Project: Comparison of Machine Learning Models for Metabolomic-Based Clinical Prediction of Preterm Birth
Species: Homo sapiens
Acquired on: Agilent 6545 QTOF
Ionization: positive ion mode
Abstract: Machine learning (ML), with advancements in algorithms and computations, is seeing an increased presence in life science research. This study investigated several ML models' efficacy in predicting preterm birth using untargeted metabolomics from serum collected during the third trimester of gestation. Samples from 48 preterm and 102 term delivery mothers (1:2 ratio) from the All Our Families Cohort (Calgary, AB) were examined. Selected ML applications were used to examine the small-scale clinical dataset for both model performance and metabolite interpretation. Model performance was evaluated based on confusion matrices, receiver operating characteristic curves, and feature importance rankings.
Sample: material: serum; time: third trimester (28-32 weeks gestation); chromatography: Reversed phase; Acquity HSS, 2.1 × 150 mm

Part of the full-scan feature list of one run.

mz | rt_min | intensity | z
997.579 | 4.88 | 1.1e3 | 1
846.505 | 4.89 | 3.4e3 | -
372.224 | 4.89 | 1.8e3 | -
360.174 | 4.89 | 1.1e3 | -
315.136 | 4.89 | 1.8e3 | 1
899.532 | 4.89 | 1.4e3 | -
958.572 | 4.89 | 1.2e3 | -
181.084 | 4.90 | 5.1e3 | -
153.055 | 4.90 | 3.6e3 | 1
162.089 | 4.90 | 9.8e2 | -
997.078 | 4.90 | 9.2e2 | -
140.107 | 4.90 | 1.6e3 | -
516.826 | 4.90 | 9.3e2 | 2
539.305 | 4.91 | 4.1e3 | 1
182.190 | 4.91 | 1.1e3 | -
703.412 | 4.91 | 1.0e3 | -
483.289 | 4.91 | 1.5e3 | 1
809.471 | 4.91 | 9.3e2 | 1
627.318 | 4.91 | 8.9e2 | -
325.155 | 4.91 | 8.5e2 | -
217.154 | 4.92 | 3.7e3 | 1
268.151 | 4.92 | 2.5e3 | -
325.220 | 4.92 | 8.9e2 | -
971.371 | 4.92 | 1.8e3 | 1
182.088 | 4.92 | 1.7e3 | 2
227.125 | 4.92 | 1.6e3 | -
254.138 | 4.92 | 1.2e3 | -
900.528 | 4.92 | 9.2e2 | -
243.119 | 4.93 | 2.8e3 | -
486.189 | 4.93 | 1.9e3 | 2
594.343 | 4.93 | 1.8e3 | -
383.195 | 4.93 | 1.7e3 | 1
342.247 | 4.93 | 9.2e2 | -
340.177 | 4.94 | 5.4e3 | 2
657.366 | 4.94 | 2.9e3 | 1
705.412 | 4.94 | 2.0e3 | 1
199.094 | 4.94 | 1.7e3 | -
337.699 | 4.94 | 1.3e3 | -
297.094 | 4.94 | 1.2e3 | -
345.187 | 4.94 | 1.2e3 | -
329.185 | 4.94 | 1.0e3 | -
387.160 | 4.94 | 8.9e2 | -
178.086 | 4.95 | 1.3e3 | -
238.143 | 4.95 | 1.3e3 | -
279.181 | 4.95 | 2.9e3 | 1
435.218 | 4.95 | 2.8e3 | 1
132.080 | 4.95 | 8.5e2 | -
140.094 | 4.96 | 2.1e3 | -
109.064 | 4.96 | 2.0e3 | -
169.086 | 4.96 | 1.7e3 | -
183.101 | 4.96 | 1.6e3 | -
414.201 | 4.96 | 1.5e3 | -
649.876 | 4.96 | 1.8e3 | 1
263.124 | 4.97 | 1.6e3 | -
742.302 | 4.97 | 2.0e3 | 1
814.481 | 4.97 | 8.7e2 | -
213.146 | 4.98 | 9.7e2 | -
382.187 | 4.98 | 8.7e2 | -
211.130 | 4.99 | 1.8e3 | -
460.310 | 4.99 | 1.6e3 | 1
165.089 | 4.99 | 1.6e3 | -
179.064 | 5.00 | 5.6e3 | 1
760.944 | 5.00 | 1.7e3 | 2
650.380 | 5.00 | 1.6e3 | -
337.110 | 5.00 | 1.1e3 | -
231.122 | 5.01 | 2.1e3 | -
705.912 | 5.01 | 1.5e3 | -
164.557 | 5.01 | 1.2e3 | -
347.167 | 5.01 | 1.1e3 | -
175.073 | 5.01 | 1.3e3 | -
583.330 | 5.02 | 1.9e3 | 1
372.225 | 5.02 | 1.2e3 | -
362.189 | 5.03 | 5.2e3 | 2
359.712 | 5.03 | 1.8e3 | 2
701.391 | 5.03 | 1.6e3 | 1
351.199 | 5.03 | 9.1e2 | 2
816.480 | 5.04 | 2.0e3 | 2
279.119 | 5.04 | 1.9e3 | 1
153.090 | 5.04 | 1.5e3 | -
239.089 | 5.05 | 6.3e3 | 1
235.094 | 5.05 | 4.6e3 | 1
255.120 | 5.05 | 4.2e3 | 1
111.080 | 5.05 | 3.2e3 | -
210.110 | 5.05 | 2.0e3 | -
181.083 | 5.05 | 1.3e3 | -
362.231 | 5.05 | 2.1e3 | 1
114.091 | 5.05 | 1.8e3 | -
872.013 | 5.05 | 1.7e3 | 1
171.101 | 5.05 | 8.6e2 | -
928.048 | 5.06 | 1.8e3 | -
984.082 | 5.06 | 9.4e2 | 2
404.200 | 5.06 | 8.7e2 | -
361.182 | 5.07 | 4.5e3 | -
199.094 | 5.07 | 4.3e3 | 1
872.515 | 5.07 | 2.1e3 | 1
386.273 | 5.07 | 1.9e3 | 1
219.098 | 5.07 | 1.2e3 | -
188.070 | 5.07 | 9.0e2 | -
221.114 | 5.08 | 4.1e3 | 1
401.176 | 5.08 | 1.6e3 | -
244.107 | 5.08 | 1.2e3 | 1
817.481 | 5.08 | 1.1e3 | -
479.244 | 5.09 | 2.0e3 | 1
212.059 | 5.09 | 9.9e2 | -
201.111 | 5.09 | 9.3e2 | -
263.086 | 5.09 | 9.1e2 | -
927.547 | 5.09 | 1.8e3 | 1
281.173 | 5.09 | 1.5e3 | -
359.166 | 5.09 | 1.2e3 | -
149.552 | 5.09 | 9.4e2 | -
177.088 | 5.10 | 2.4e3 | -
317.155 | 5.10 | 1.6e3 | -
504.336 | 5.10 | 1.2e3 | -
251.184 | 5.11 | 3.8e3 | 1
335.137 | 5.11 | 2.8e3 | -
145.070 | 5.11 | 2.1e3 | -
150.089 | 5.11 | 1.2e3 | -
389.213 | 5.11 | 1.1e3 | -
369.180 | 5.11 | 9.9e2 | 2
384.203 | 5.11 | 4.0e3 | 2
983.081 | 5.11 | 1.3e3 | 2
627.354 | 5.11 | 1.0e3 | 1
189.088 | 5.12 | 4.3e3 | 1
381.725 | 5.12 | 1.5e3 | 2
213.146 | 5.12 | 1.2e3 | -
104.043 | 5.12 | 9.2e2 | -
124.557 | 5.12 | 1.5e3 | -
207.062 | 5.13 | 3.0e3 | 1
233.114 | 5.13 | 8.4e2 | -
287.145 | 5.15 | 2.3e3 | -
353.105 | 5.15 | 8.6e2 | -
483.292 | 5.15 | 1.0e3 | 1
682.239 | 5.16 | 8.9e2 | 2
663.265 | 5.16 | 8.8e2 | 2
157.133 | 5.17 | 3.1e3 | -
247.093 | 5.17 | 1.6e3 | -
269.099 | 5.18 | 6.3e3 | -
232.985 | 5.18 | 4.3e3 | 1
267.994 | 5.18 | 1.6e3 | -
406.215 | 5.20 | 3.9e3 | 2
165.102 | 5.20 | 1.7e3 | -
187.084 | 5.20 | 1.6e3 | -
131.085 | 5.20 | 1.3e3 | -
403.738 | 5.20 | 1.3e3 | 2
391.192 | 5.20 | 9.1e2 | -
240.120 | 5.20 | 3.7e3 | -
164.104 | 5.20 | 1.7e3 | -
224.125 | 5.20 | 1.4e3 | -
206.081 | 5.20 | 8.6e2 | -
347.185 | 5.21 | 1.0e3 | -
222.110 | 5.21 | 9.5e2 | -
253.104 | 5.21 | 2.1e3 | -
267.155 | 5.21 | 1.9e3 | -
553.318 | 5.22 | 5.8e3 | 1
135.044 | 5.22 | 2.8e3 | 1
430.299 | 5.22 | 1.9e3 | 1
405.208 | 5.22 | 4.2e3 | -
249.109 | 5.22 | 2.5e3 | -
107.512 | 5.22 | 1.9e3 | -
523.270 | 5.23 | 1.1e3 | -
194.117 | 5.23 | 9.4e2 | -
291.111 | 5.25 | 5.5e3 | 1
217.106 | 5.25 | 1.8e3 | -
131.107 | 5.25 | 1.0e3 | -
207.158 | 5.25 | 5.7e3 | -
403.192 | 5.26 | 1.6e3 | 1
316.172 | 5.26 | 1.0e3 | -
312.143 | 5.26 | 9.2e2 | -
739.739 | 5.26 | 9.0e2 | 2
123.057 | 5.27 | 3.1e3 | -
283.114 | 5.27 | 2.5e3 | 1
130.123 | 5.27 | 2.2e3 | -
728.748 | 5.27 | 1.8e3 | 2
725.743 | 5.27 | 1.5e3 | 2
736.732 | 5.27 | 1.0e3 | 2
428.229 | 5.27 | 2.0e3 | 2
731.757 | 5.27 | 1.6e3 | 2
491.490 | 5.27 | 1.1e3 | 3
425.751 | 5.27 | 9.6e2 | 2
433.239 | 5.27 | 8.5e2 | -
321.130 | 5.29 | 4.6e3 | 1
386.240 | 5.29 | 1.3e3 | -
353.119 | 5.30 | 4.8e3 | 1
271.151 | 5.31 | 2.9e3 | 1
295.150 | 5.31 | 1.7e3 | -
597.344 | 5.31 | 3.6e3 | 1
567.296 | 5.32 | 8.4e2 | -
305.135 | 5.32 | 9.7e2 | -
327.140 | 5.33 | 2.0e3 | -
287.124 | 5.33 | 1.2e3 | -
474.325 | 5.33 | 1.8e3 | 1
449.234 | 5.34 | 3.4e3 | -
450.241 | 5.34 | 3.0e3 | 2
186.148 | 5.34 | 1.5e3 | -
447.764 | 5.34 | 1.1e3 | 2
257.135 | 5.34 | 3.4e3 | 1
267.156 | 5.35 | 4.3e3 | -
223.093 | 5.35 | 3.4e3 | -
231.023 | 5.35 | 1.9e3 | -
293.135 | 5.36 | 1.6e3 | 1
245.114 | 5.37 | 4.3e3 | 1
209.048 | 5.37 | 1.4e3 | -
243.119 | 5.38 | 2.7e3 | 1
208.169 | 5.38 | 8.6e2 | -
240.193 | 5.38 | 4.7e3 | 1
189.095 | 5.38 | 9.0e2 | -
215.065 | 5.39 | 3.2e3 | 1
332.179 | 5.39 | 1.6e3 | 2
447.218 | 5.40 | 1.6e3 | 1
153.090 | 5.40 | 1.3e3 | -
225.109 | 5.41 | 3.3e3 | 1
223.130 | 5.41 | 2.2e3 | -
641.370 | 5.41 | 2.0e3 | 1
472.255 | 5.41 | 1.9e3 | 2
277.140 | 5.41 | 1.3e3 | 1
263.147 | 5.41 | 9.1e2 | -
469.778 | 5.41 | 8.8e2 | 2
219.098 | 5.41 | 5.7e3 | 1
197.117 | 5.41 | 2.2e3 | 1
331.171 | 5.42 | 1.7e3 | -
646.708 | 5.43 | 9.8e2 | 2
630.740 | 5.43 | 3.5e3 | 2
197.078 | 5.43 | 3.2e3 | 1
641.731 | 5.43 | 1.2e3 | 2
649.714 | 5.43 | 1.1e3 | 2
219.060 | 5.44 | 1.2e3 | -
369.150 | 5.44 | 1.1e3 | -
657.697 | 5.44 | 1.0e3 | 2
237.109 | 5.44 | 2.1e3 | -
518.351 | 5.44 | 1.3e3 | 1
127.538 | 5.44 | 9.9e2 | -
247.086 | 5.45 | 1.9e3 | -
209.114 | 5.46 | 4.4e3 | 1
355.135 | 5.46 | 2.1e3 | 1
241.203 | 5.46 | 5.0e3 | 2
493.260 | 5.46 | 2.4e3 | -
101.043 | 5.46 | 1.4e3 | -
145.017 | 5.46 | 9.4e2 | -
223.169 | 5.47 | 3.4e3 | 1
494.267 | 5.47 | 2.0e3 | 2
107.070 | 5.47 | 1.4e3 | -
221.078 | 5.47 | 1.4e3 | -
324.170 | 5.47 | 8.7e2 | -
279.119 | 5.48 | 1.9e3 | -
354.193 | 5.48 | 1.5e3 | 2
213.049 | 5.48 | 1.0e3 | -
183.062 | 5.48 | 9.6e2 | -
287.145 | 5.49 | 1.7e3 | -
685.395 | 5.49 | 8.7e2 | 1
165.067 | 5.50 | 1.7e3 | 2
225.109 | 5.50 | 4.0e3 | 1
171.101 | 5.50 | 3.1e3 | -
123.080 | 5.50 | 2.9e3 | 1
262.237 | 5.51 | 2.2e3 | 1
180.033 | 5.51 | 2.1e3 | -
291.179 | 5.51 | 1.6e3 | -
400.288 | 5.51 | 1.5e3 | -
259.119 | 5.51 | 1.5e3 | 2
284.056 | 5.51 | 1.3e3 | -
283.049 | 5.51 | 1.2e3 | -
249.145 | 5.51 | 1.2e3 | -
95.086 | 5.51 | 1.1e3 | -
255.057 | 5.51 | 9.3e2 | -
160.057 | 5.51 | 9.1e2 | -
227.059 | 5.52 | 6.5e3 | 1
208.085 | 5.52 | 5.0e3 | 2
139.006 | 5.52 | 3.0e3 | -
415.162 | 5.52 | 2.9e3 | 1
125.541 | 5.52 | 2.3e3 | -
421.179 | 5.52 | 2.1e3 | 1
268.085 | 5.52 | 2.0e3 | -
125.096 | 5.52 | 1.7e3 | -
335.143 | 5.52 | 1.4e3 | -
134.546 | 5.52 | 6.4e3 | -
491.244 | 5.52 | 1.3e3 | 1
309.130 | 5.53 | 2.5e3 | 1
516.281 | 5.53 | 1.2e3 | 2
230.098 | 5.53 | 9.2e2 | -
223.130 | 5.53 | 2.4e3 | -
233.137 | 5.54 | 2.7e3 | -
215.127 | 5.54 | 5.3e3 | 1
234.206 | 5.54 | 1.8e3 | -
562.377 | 5.54 | 1.0e3 | 1
216.195 | 5.54 | 8.8e2 | -
156.560 | 5.55 | 2.1e3 | -
376.204 | 5.55 | 1.5e3 | 2
136.046 | 5.55 | 1.0e3 | -
154.122 | 5.55 | 4.3e3 | 1
537.286 | 5.55 | 1.7e3 | -
375.197 | 5.56 | 2.2e3 | -
277.101 | 5.57 | 2.9e3 | 1
241.140 | 5.57 | 1.3e3 | -
403.228 | 5.57 | 8.5e2 | -
202.017 | 5.58 | 4.2e3 | -
268.151 | 5.58 | 1.2e3 | -
231.170 | 5.58 | 1.1e3 | -
339.017 | 5.58 | 1.0e3 | -
234.993 | 5.58 | 1.0e3 | -
262.987 | 5.58 | 8.4e2 | -
241.068 | 5.59 | 4.8e3 | 1
241.104 | 5.59 | 2.7e3 | 1
208.034 | 5.59 | 2.4e3 | -
217.989 | 5.59 | 2.0e3 | -
538.293 | 5.59 | 1.2e3 | 2
329.155 | 5.59 | 1.6e3 | -
206.114 | 5.59 | 1.0e3 | -
197.115 | 5.60 | 2.5e3 | -
331.150 | 5.61 | 2.7e3 | 1
209.201 | 5.62 | 9.0e2 | -
285.166 | 5.62 | 3.5e3 | 1
237.109 | 5.62 | 2.1e3 | 1
205.083 | 5.62 | 2.0e3 | -
208.130 | 5.62 | 2.0e3 | -
281.098 | 5.62 | 1.1e3 | -
235.093 | 5.62 | 1.1e3 | -
611.359 | 5.63 | 4.8e3 | 1
221.077 | 5.63 | 2.9e3 | 1
444.315 | 5.63 | 1.8e3 | -
535.270 | 5.63 | 1.1e3 | -
398.219 | 5.63 | 9.8e2 | -
250.112 | 5.63 | 9.8e2 | -
238.141 | 5.63 | 3.3e3 | -
210.102 | 5.63 | 2.5e3 | 2
186.221 | 5.63 | 1.3e3 | -
345.187 | 5.63 | 1.2e3 | -
191.127 | 5.63 | 8.9e2 | -
217.081 | 5.64 | 3.4e3 | 1
131.001 | 5.64 | 2.9e3 | -
99.080 | 5.64 | 1.3e3 | -
271.114 | 5.64 | 1.0e3 | -
126.548 | 5.64 | 9.3e2 | -
275.079 | 5.64 | 3.3e3 | 1
135.554 | 5.64 | 2.4e3 | -
109.101 | 5.64 | 1.6e3 | -
172.028 | 5.64 | 1.3e3 | -
292.069 | 5.64 | 1.0e3 | -
188.000 | 5.64 | 8.5e2 | -
167.118 | 5.65 | 3.7e3 | -
213.110 | 5.65 | 2.3e3 | -
419.223 | 5.65 | 2.9e3 | -
307.150 | 5.65 | 1.3e3 | -
223.093 | 5.66 | 2.3e3 | -
303.119 | 5.66 | 1.3e3 | -
339.139 | 5.66 | 1.0e3 | -
581.312 | 5.67 | 1.2e3 | -
291.119 | 5.67 | 1.6e3 | -
582.318 | 5.68 | 8.7e2 | 2
234.111 | 5.68 | 1.7e3 | -
177.088 | 5.68 | 1.3e3 | -
420.229 | 5.68 | 1.2e3 | -
235.130 | 5.68 | 9.3e2 | -
150.091 | 5.70 | 1.0e3 | -
198.148 | 5.70 | 1.3e3 | -
220.131 | 5.71 | 4.8e3 | 1
655.385 | 5.71 | 2.6e3 | 1
233.200 | 5.71 | 2.1e3 | 1
475.206 | 5.71 | 1.8e3 | 1
207.158 | 5.73 | 2.5e3 | -
488.341 | 5.73 | 1.9e3 | -
339.187 | 5.73 | 1.9e3 | -
267.155 | 5.73 | 1.4e3 | -
287.145 | 5.74 | 2.4e3 | 1
176.071 | 5.74 | 1.4e3 | -
192.065 | 5.74 | 9.4e2 | -
139.111 | 5.74 | 8.4e2 | -
250.141 | 5.75 | 2.8e3 | -
130.065 | 5.75 | 1.0e3 | -
249.145 | 5.75 | 8.9e2 | -
228.159 | 5.75 | 1.6e3 | -
397.145 | 5.75 | 1.0e3 | -
310.200 | 5.76 | 1.8e3 | 1
224.125 | 5.77 | 6.5e3 | 1
361.201 | 5.77 | 2.4e3 | 2
253.140 | 5.77 | 2.1e3 | 1
245.174 | 5.77 | 1.6e3 | -
174.091 | 5.77 | 1.1e3 | -
699.411 | 5.77 | 1.1e3 | -
255.120 | 5.78 | 5.7e3 | -
355.125 | 5.78 | 3.9e3 | 1
333.213 | 5.78 | 9.1e2 | -
463.249 | 5.78 | 2.7e3 | -
155.046 | 5.78 | 1.6e3 | -
301.117 | 5.78 | 1.4e3 | -
299.145 | 5.78 | 1.2e3 | -
309.225 | 5.79 | 1.8e3 | 1
311.109 | 5.79 | 1.1e3 | -
210.112 | 5.79 | 3.3e3 | 1
241.140 | 5.79 | 1.2e3 | -
393.178 | 5.79 | 9.9e2 | -
343.135 | 5.80 | 2.8e3 | 1
227.125 | 5.80 | 1.2e3 | -
300.215 | 5.80 | 2.0e3 | 1
238.141 | 5.81 | 2.5e3 | -
327.176 | 5.81 | 1.4e3 | -
309.129 | 5.81 | 2.1e3 | 1
464.255 | 5.81 | 9.1e2 | -
249.109 | 5.82 | 4.1e3 | 1
228.120 | 5.82 | 2.3e3 | -
421.221 | 5.82 | 1.2e3 | -
274.140 | 5.83 | 9.0e2 | -
